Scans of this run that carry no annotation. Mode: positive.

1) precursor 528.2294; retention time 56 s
Big peaks	246.134
Mid-size peaks	200.129; 218.138; 228.122; 247.137
Small peaks	97.028; 155.083; 182.118; 201.127; 210.112; 244.168; 264.143; 378.173; 510.219

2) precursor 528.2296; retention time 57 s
Big peaks	200.128; 246.134
Mid-size peaks	97.027; 228.124; 247.138
Small peaks	86.095; 115.039; 131.056; 182.118; 201.131; 210.112; 218.137; 229.127; 510.220

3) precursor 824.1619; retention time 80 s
Big peaks	203.139; 622.028
Mid-size peaks	132.102; 623.033
Small peaks	133.105; 163.061; 393.698; 527.086; 559.015; 576.620; 584.111; 605.027; 621.961; 624.009

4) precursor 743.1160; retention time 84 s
Big peaks	105.070; 622.029
Mid-size peaks	122.097; 623.031
Small peaks	415.229; 459.081; 540.003; 558.021; 559.694; 573.990; 585.030; 628.205; 678.669; 735.051

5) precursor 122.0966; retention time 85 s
Big peaks	77.038; 79.053; 103.053; 105.070
Mid-size peaks	78.986; 95.049; 105.043
Small peaks	80.059; 80.987; 91.056; 99.949; 102.050; 106.071; 120.080

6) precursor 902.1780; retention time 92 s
Big peaks	136.074; 281.151
Mid-size peaks	182.080; 282.156; 327.049; 345.130; 413.098; 453.727; 521.030; 600.504; 622.027; 623.019; 623.071; 855.434

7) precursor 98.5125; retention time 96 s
Big peaks	78.982; 80.972
Mid-size peaks	92.949

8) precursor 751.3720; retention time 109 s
Big peaks	129.050; 751.370
Mid-size peaks	129.103; 189.097; 283.176; 296.133; 373.230; 427.947; 451.195; 479.751; 526.306; 541.171; 622.022; 748.284

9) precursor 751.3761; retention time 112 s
Big peaks	751.378
Mid-size peaks	226.123; 244.153; 526.296; 527.305; 552.265; 729.852
Small peaks	143.034; 208.110; 283.112; 438.247; 454.154; 520.500; 557.190

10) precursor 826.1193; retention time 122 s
Big peaks	622.029
Mid-size peaks	188.071; 623.033
Small peaks	189.075; 205.098; 206.102; 271.107; 280.112; 569.096; 624.041

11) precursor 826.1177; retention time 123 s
Big peaks	188.071; 622.028
Mid-size peaks	205.096
Small peaks	189.072; 206.102; 540.009; 623.025

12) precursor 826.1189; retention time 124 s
Big peaks	188.070; 622.027
Mid-size peaks	205.097; 623.029
Small peaks	146.061; 189.071; 206.102; 540.000

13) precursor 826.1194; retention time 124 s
Big peaks	188.071; 622.029
Mid-size peaks	205.098; 623.030
Small peaks	146.060; 189.074; 540.004

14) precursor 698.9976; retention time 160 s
Big peaks	86.097; 102.055; 228.137; 284.127; 397.209; 442.728; 492.260; 496.275; 501.216; 507.746; 528.267; 617.200; 625.310; 657.323

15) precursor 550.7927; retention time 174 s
Big peaks	136.076; 155.081; 230.112; 235.141; 263.137; 337.225; 365.217
Mid-size peaks	86.095; 102.058; 183.151; 211.138; 231.118; 245.134; 252.132

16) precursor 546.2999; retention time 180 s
Big peaks	231.169; 362.221; 376.218
Mid-size peaks	86.093; 102.054; 110.069; 120.078; 185.162; 226.117; 313.688; 351.143; 459.744; 469.255; 509.777

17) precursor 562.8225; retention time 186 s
Big peaks	84.043; 171.151; 199.107; 227.101; 342.185; 344.181; 455.265
Mid-size peaks	118.085; 120.081; 217.134; 229.119; 245.128; 326.176; 486.267

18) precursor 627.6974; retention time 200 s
Big peaks	231.174; 292.129; 624.033
Mid-size peaks	86.095; 136.075; 169.136; 181.095; 183.147; 197.130; 275.099; 421.174; 510.804; 622.027; 625.042

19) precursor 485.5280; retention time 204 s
Big peaks	156.077; 311.080; 349.028; 385.052
Mid-size peaks	120.086; 156.017; 221.161; 245.104; 305.985; 316.969; 367.034; 368.060; 449.154; 477.516

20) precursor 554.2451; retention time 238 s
Big peaks	554.243
Mid-size peaks	536.233
Small peaks	193.097; 351.031; 395.255; 472.079; 482.529; 501.215; 518.226; 519.231; 521.265; 522.810; 537.236; 545.741

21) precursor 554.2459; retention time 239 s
Big peaks	554.245
Mid-size peaks	536.232
Small peaks	86.096; 148.007; 213.122; 368.114; 395.258; 487.248; 500.206; 518.229; 519.227; 537.240; 538.233; 539.243

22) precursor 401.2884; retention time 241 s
Big peaks	401.287
Mid-size peaks	98.973; 115.962; 116.975; 137.021; 142.032; 177.138; 192.902; 266.911; 276.023; 276.165; 278.939; 285.067; 341.236

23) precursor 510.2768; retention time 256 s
Big peaks	510.277
Small peaks	161.091; 176.097; 263.062; 277.151; 283.126; 288.015; 336.824; 343.188; 361.038; 390.062; 404.842; 422.931; 456.262

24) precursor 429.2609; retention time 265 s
Big peaks	429.256
Mid-size peaks	120.079; 134.973; 178.889; 215.138; 238.902; 252.982; 260.101; 263.008; 269.871; 279.899; 337.784; 370.334; 412.805

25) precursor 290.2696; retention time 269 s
Big peaks	242.250; 290.271
Mid-size peaks	88.074; 137.099; 175.014; 243.254
Small peaks	83.085; 84.078; 106.083; 118.089; 222.903; 223.070; 249.084; 288.125

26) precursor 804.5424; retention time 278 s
Big peaks	804.530
Mid-size peaks	120.079; 127.087; 181.091; 235.123; 389.814; 430.236; 437.233; 470.026; 503.292; 513.005; 601.841; 698.930; 775.257

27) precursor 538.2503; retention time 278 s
Big peaks	538.249
Mid-size peaks	126.054; 184.074; 196.921; 216.014; 273.134; 294.174; 312.297; 316.982; 353.245; 436.799; 466.862; 483.136; 502.254

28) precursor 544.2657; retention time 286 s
Big peaks	544.271
Small peaks	107.082; 140.996; 182.080; 232.921; 238.905; 351.194; 391.828; 398.814; 400.778; 407.186; 410.802; 457.959; 501.173

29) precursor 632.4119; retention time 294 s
Big peaks	355.265
Mid-size peaks	356.267; 373.274; 447.243; 465.254
Small peaks	245.155; 337.253; 357.272; 374.277; 431.276; 448.240; 466.259; 483.260

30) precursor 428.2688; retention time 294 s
Big peaks	355.264
Mid-size peaks	356.268
Small peaks	145.101; 147.117; 159.117; 161.133; 213.164; 245.152; 247.170; 254.203; 337.250; 357.268; 373.275; 411.222

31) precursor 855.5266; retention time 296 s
Big peaks	447.245; 465.254; 855.525
Mid-size peaks	466.253; 483.265
Small peaks	355.260; 356.268; 431.272; 444.237; 447.430; 448.253; 449.254; 453.266; 816.885

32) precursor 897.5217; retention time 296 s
Big peaks	489.235; 491.237
Mid-size peaks	431.278; 453.257; 490.235
Small peaks	80.946; 355.266; 432.277; 492.242; 606.363; 651.391; 651.885; 855.528; 861.549

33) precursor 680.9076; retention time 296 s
Big peaks	355.266; 373.275
Mid-size peaks	356.266; 410.261; 437.273; 447.248; 465.254
Small peaks	428.276; 431.282; 437.771; 456.746; 545.222; 606.358; 623.909

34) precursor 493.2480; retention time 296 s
Big peaks	447.238; 465.252
Mid-size peaks	431.275; 483.264
Small peaks	393.206; 411.220; 429.230; 432.281; 433.274; 448.247; 466.263; 467.246; 484.262; 485.262

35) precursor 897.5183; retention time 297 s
Big peaks	489.234; 491.231
Mid-size peaks	80.948; 453.262; 490.238; 492.240
Small peaks	355.263; 373.276; 431.281; 432.273; 454.281; 659.380; 855.531; 861.543

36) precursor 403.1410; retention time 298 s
Big peaks	373.092; 374.095
Mid-size peaks	169.013; 185.950; 186.019; 190.986; 241.065; 258.144; 282.093; 289.099; 318.373; 327.090; 388.123; 403.140

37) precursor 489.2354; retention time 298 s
Big peaks	80.946; 447.244; 453.258; 465.257
Mid-size peaks	82.946; 227.177; 411.233; 429.234; 431.278; 433.250; 435.248
Small peaks	314.109; 388.176; 489.231

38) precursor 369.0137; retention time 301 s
Big peaks	355.266
Mid-size peaks	105.071; 135.081; 140.066; 197.137; 225.979; 227.155; 233.069; 245.156; 261.913; 306.141; 319.246; 354.337; 356.264

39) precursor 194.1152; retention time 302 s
Big peaks	107.048; 135.043; 194.119
Mid-size peaks	120.015; 144.977; 169.136
Small peaks	92.902; 113.966; 119.058; 132.905; 132.928; 136.051; 152.902; 169.796

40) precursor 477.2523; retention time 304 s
Big peaks	431.249; 449.258
Mid-size peaks	214.970; 395.224; 450.261
Small peaks	80.946; 81.067; 157.098; 208.987; 250.123; 261.950; 298.082; 398.271; 475.320

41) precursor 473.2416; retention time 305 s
Big peaks	84.957; 161.065; 182.948; 219.052; 249.072; 351.143; 355.116; 449.261; 450.253; 454.298
Mid-size peaks	82.945; 107.084; 240.021; 290.891

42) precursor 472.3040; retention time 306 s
Big peaks	472.306
Mid-size peaks	397.269; 454.288
Small peaks	122.094; 214.846; 224.908; 269.986; 339.264; 341.350; 359.357; 397.325; 398.274; 414.305; 455.285

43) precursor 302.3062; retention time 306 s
Big peaks	302.306
Mid-size peaks	106.088; 284.297
Small peaks	83.084; 84.082; 88.076; 102.091; 104.109; 104.954; 135.084; 242.142; 255.064; 285.298; 297.812

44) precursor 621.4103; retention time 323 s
Big peaks	477.989; 540.006; 558.018
Mid-size peaks	351.961; 393.970; 413.979; 455.989; 475.992; 541.008
Small peaks	287.948; 289.943; 331.953; 415.975; 457.982

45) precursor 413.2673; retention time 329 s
Big peaks	413.267
Mid-size peaks	112.988; 140.064; 186.229; 224.857; 226.898; 235.120; 316.378; 336.000; 336.917; 398.734
Small peaks	238.888; 275.165; 337.002

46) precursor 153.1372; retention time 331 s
Big peaks	153.138
Mid-size peaks	125.106
Small peaks	98.986; 99.084; 102.948; 117.938; 121.073; 123.090; 127.090; 128.045

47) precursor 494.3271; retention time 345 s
Big peaks	184.074
Mid-size peaks	130.068; 258.113
Small peaks	86.095; 87.099; 122.028; 185.073; 189.017; 336.076; 346.823; 368.099; 389.238; 434.928; 439.795

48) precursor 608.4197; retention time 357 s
Big peaks	357.279
Mid-size peaks	358.282; 431.246; 449.259; 467.271
Small peaks	243.211; 339.267; 359.286; 403.267; 412.275; 421.277; 432.255; 450.264; 608.424

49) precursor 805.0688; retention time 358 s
Big peaks	415.282
Mid-size peaks	416.286; 433.293
Small peaks	357.279; 417.287; 434.297; 608.419; 608.922

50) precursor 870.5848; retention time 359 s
Big peaks	337.274; 478.293
Mid-size peaks	338.275; 460.283; 479.297
Small peaks	155.013; 264.242; 306.274; 357.283; 417.243; 461.280; 461.301; 474.245; 475.236

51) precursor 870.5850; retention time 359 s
Big peaks	337.274; 478.292
Mid-size peaks	338.277; 460.284; 479.293
Small peaks	155.012; 216.061; 306.280; 357.281; 417.241; 461.280; 475.242; 475.796; 480.298

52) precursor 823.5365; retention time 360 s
Big peaks	431.254; 449.251; 467.268; 823.543
Mid-size peaks	413.233; 415.288; 437.196; 468.277
Small peaks	411.200; 432.266; 435.250; 437.268; 447.234; 450.257

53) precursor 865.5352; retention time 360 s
Big peaks	337.273; 437.264; 473.239; 474.248; 475.242; 478.288
Mid-size peaks	80.947; 82.943; 289.154; 357.281; 438.268; 476.245; 476.294; 617.873

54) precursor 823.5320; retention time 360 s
Big peaks	449.256; 467.270; 823.536
Mid-size peaks	357.284; 358.283; 429.214; 431.243; 432.251; 437.258; 450.269; 627.385
Small peaks	383.121; 410.204; 468.269

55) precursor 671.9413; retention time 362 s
Big peaks	475.794; 476.294
Mid-size peaks	280.148; 289.155; 467.270; 476.802; 520.345
Small peaks	104.106; 279.764; 357.274; 431.248; 449.258; 466.791; 477.791

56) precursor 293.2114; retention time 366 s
Big peaks	151.112
Mid-size peaks	82.054; 86.096; 104.109; 173.014; 175.081; 179.144; 209.038; 223.009; 259.118
Small peaks	218.867; 230.988; 239.873; 260.106

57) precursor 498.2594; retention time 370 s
Big peaks	184.073
Mid-size peaks	124.999; 437.207
Small peaks	86.097; 104.109; 128.951; 158.961; 185.078; 185.995; 186.078; 248.176; 343.120; 496.339; 498.262

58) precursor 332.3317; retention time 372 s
Big peaks	91.054; 240.269; 332.333
Mid-size peaks	241.271
Small peaks	81.067; 113.963; 127.066; 143.993; 151.116; 154.939; 176.083; 218.866; 264.982; 313.203

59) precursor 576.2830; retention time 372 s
Big peaks	104.106; 459.250; 518.315
Mid-size peaks	86.097; 105.108; 313.275; 331.217; 460.251; 519.326
Small peaks	102.092; 146.985; 162.951; 444.244; 445.547

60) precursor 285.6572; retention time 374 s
Big peaks	80.947; 82.074; 104.107; 105.111; 125.005; 145.990; 149.095; 184.070; 186.221; 199.029; 216.876; 216.980; 229.023; 258.037

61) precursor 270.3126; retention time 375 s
Big peaks	186.221; 270.316
Small peaks	84.052; 136.924; 163.018; 170.934; 170.994; 171.093; 175.900; 198.964; 248.002; 249.069; 268.109; 268.177

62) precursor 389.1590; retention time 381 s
Big peaks	211.025; 229.035; 247.047; 248.045; 305.064; 323.078
Mid-size peaks	91.052; 249.047; 269.048; 287.057
Small peaks	167.086; 230.042; 266.128; 324.069

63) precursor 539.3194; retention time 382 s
Big peaks	539.319
Small peaks	86.095; 130.062; 146.980; 185.042; 212.082; 251.129; 303.057; 305.046; 313.195; 344.021; 345.239; 382.113; 523.382

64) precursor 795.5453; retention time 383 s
Big peaks	795.542
Mid-size peaks	179.090; 184.072
Small peaks	158.913; 228.228; 252.921; 357.277; 424.978; 445.906; 454.044; 455.014; 466.176; 483.229; 711.216

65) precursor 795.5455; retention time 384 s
Big peaks	795.548
Mid-size peaks	383.073; 663.260
Small peaks	150.050; 225.045; 250.179; 295.160; 299.125; 306.184; 324.002; 324.935; 325.761; 331.163; 407.821

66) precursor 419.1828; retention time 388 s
Big peaks	419.186
Mid-size peaks	321.144
Small peaks	122.103; 184.886; 226.952; 236.925; 246.106; 320.884; 352.204; 359.334; 362.879; 372.235; 395.305; 399.792

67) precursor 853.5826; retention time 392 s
Big peaks	187.037; 203.022; 204.095; 264.931; 301.141; 367.183; 411.099; 441.237; 478.209; 504.175; 713.121; 769.955; 793.035; 803.280

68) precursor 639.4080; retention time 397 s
Big peaks	639.409
Small peaks	123.036; 275.004; 281.009; 339.165; 345.246; 359.243; 367.224; 381.297; 435.174; 520.414; 538.205; 635.430; 637.126

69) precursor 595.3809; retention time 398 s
Big peaks	595.381
Small peaks	190.924; 195.002; 227.889; 282.994; 331.342; 343.129; 366.804; 375.154; 456.833; 478.149; 490.304; 516.041; 593.292

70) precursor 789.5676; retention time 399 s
Big peaks	184.073; 789.566
Small peaks	184.889; 244.978; 254.114; 265.985; 275.189; 335.991; 414.781; 415.286; 479.300; 650.341; 653.056; 665.150

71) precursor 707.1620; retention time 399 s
Big peaks	184.073
Mid-size peaks	155.081; 184.897; 234.909; 343.227; 707.163
Small peaks	128.039; 185.079; 206.065; 291.159; 320.874; 387.242; 401.146; 428.264

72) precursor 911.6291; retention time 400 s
Big peaks	911.630
Mid-size peaks	787.271
Small peaks	216.921; 227.067; 308.996; 445.215; 479.195; 546.358; 597.190; 629.645; 666.012; 697.056; 811.545; 844.976

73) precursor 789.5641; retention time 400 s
Big peaks	184.073; 789.565
Mid-size peaks	185.077
Small peaks	80.945; 137.096; 158.962; 307.055; 310.843; 341.209; 375.236; 394.332; 437.198; 445.793; 563.981

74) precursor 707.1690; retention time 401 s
Big peaks	184.074; 707.171
Small peaks	82.946; 86.097; 200.952; 264.265; 287.194; 358.064; 369.028; 453.178; 532.976; 546.651; 553.999; 573.244

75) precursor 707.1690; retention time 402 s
Big peaks	184.072; 707.168
Mid-size peaks	355.070
Small peaks	185.074; 242.942; 347.790; 362.927; 387.261; 394.264; 496.210; 502.499; 585.745; 604.287; 635.023

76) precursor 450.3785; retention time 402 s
Big peaks	184.068; 216.918; 257.944; 259.137; 282.279; 367.825; 389.853; 434.248; 435.233
Mid-size peaks	184.887; 184.953; 284.811; 347.215; 436.322

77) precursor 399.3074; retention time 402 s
Big peaks	399.307
Mid-size peaks	83.087; 115.962; 117.959; 142.123; 146.005; 226.825; 242.934; 277.934; 298.282; 343.225; 397.356
Small peaks	184.076; 253.149

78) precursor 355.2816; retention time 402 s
Big peaks	355.284
Mid-size peaks	83.030; 101.043; 105.069; 113.040; 133.066; 147.122; 149.063
Small peaks	84.937; 129.054; 131.051; 143.085; 180.113; 319.266

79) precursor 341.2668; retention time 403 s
Big peaks	341.262
Mid-size peaks	81.070; 83.084; 93.070; 112.119; 135.120; 150.134; 168.142; 196.921; 199.153; 220.222; 247.246; 304.322
Small peaks	136.121

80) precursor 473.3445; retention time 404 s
Big peaks	473.348
Mid-size peaks	213.052
Small peaks	90.977; 128.944; 154.017; 184.893; 202.898; 240.994; 247.840; 257.078; 264.242; 291.196; 307.111; 433.102

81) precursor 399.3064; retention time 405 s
Big peaks	399.307
Mid-size peaks	135.977; 187.998
Small peaks	105.070; 109.064; 113.096; 115.965; 118.969; 151.982; 159.968; 203.936; 276.203; 284.088; 372.935

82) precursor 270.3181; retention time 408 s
Big peaks	270.315
Mid-size peaks	186.224
Small peaks	86.105; 102.132; 110.106; 123.041; 126.040; 131.079; 151.977; 167.993; 184.205; 187.224; 222.147; 229.208

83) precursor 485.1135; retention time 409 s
Big peaks	485.112
Mid-size peaks	109.072; 165.065; 184.070; 185.889; 217.051; 250.188; 260.909; 305.170; 318.244; 328.155; 438.266
Small peaks	83.059; 97.098

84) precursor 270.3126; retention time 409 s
Big peaks	186.222
Mid-size peaks	102.128; 114.088; 179.087; 184.210; 187.220; 200.122; 227.136
Small peaks	181.078; 214.085; 226.252; 228.125; 229.141; 268.224

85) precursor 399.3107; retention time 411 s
Big peaks	399.308
Mid-size peaks	93.070; 117.959; 335.711
Small peaks	121.059; 128.948; 140.114; 141.165; 145.088; 154.960; 164.986; 195.173; 213.009; 304.164

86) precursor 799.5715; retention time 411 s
Big peaks	184.074; 355.264
Mid-size peaks	356.267
Small peaks	245.156; 319.243; 337.252; 338.258; 351.900; 357.271; 373.280; 709.515; 727.540; 728.532; 797.010

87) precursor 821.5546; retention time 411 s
Big peaks	184.074; 821.557
Small peaks	82.947; 123.116; 185.078; 216.922; 264.932; 271.265; 310.874; 356.256; 421.214; 704.339; 818.541; 818.669

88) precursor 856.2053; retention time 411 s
Big peaks	856.201
Mid-size peaks	90.976; 91.060; 226.956; 261.028; 304.018; 378.816; 399.248; 450.798; 471.242; 503.244; 560.058; 794.603; 798.510

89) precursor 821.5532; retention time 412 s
Big peaks	184.073; 821.553
Mid-size peaks	431.282
Small peaks	157.105; 158.962; 184.892; 185.075; 216.924; 234.189; 377.243; 471.246; 583.090; 640.607; 665.997

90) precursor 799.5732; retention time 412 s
Big peaks	184.073; 355.266
Mid-size peaks	356.271
Small peaks	86.097; 252.873; 337.255; 339.262; 353.246; 357.279; 371.262; 373.280; 524.411; 709.518; 727.533

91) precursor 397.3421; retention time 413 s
Big peaks	298.276
Mid-size peaks	95.084; 107.085; 133.976; 171.119; 185.041; 187.154; 193.013; 232.987; 252.268; 276.206; 299.272; 354.384; 394.341

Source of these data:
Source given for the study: multiple bacteria species
Instrument: maXis
Preparation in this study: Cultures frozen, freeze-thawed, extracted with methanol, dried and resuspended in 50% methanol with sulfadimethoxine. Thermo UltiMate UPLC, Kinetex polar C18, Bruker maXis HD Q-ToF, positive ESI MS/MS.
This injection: material: bacterial culture; time: 72 h anaerobic incubation; strain: Clostridiales sp. OBRC5_5; extract: methanol; medium: fecal culture medium with bile salts; method: polar C18 reverse phase, positive ESI, maXis Q-ToF
Project: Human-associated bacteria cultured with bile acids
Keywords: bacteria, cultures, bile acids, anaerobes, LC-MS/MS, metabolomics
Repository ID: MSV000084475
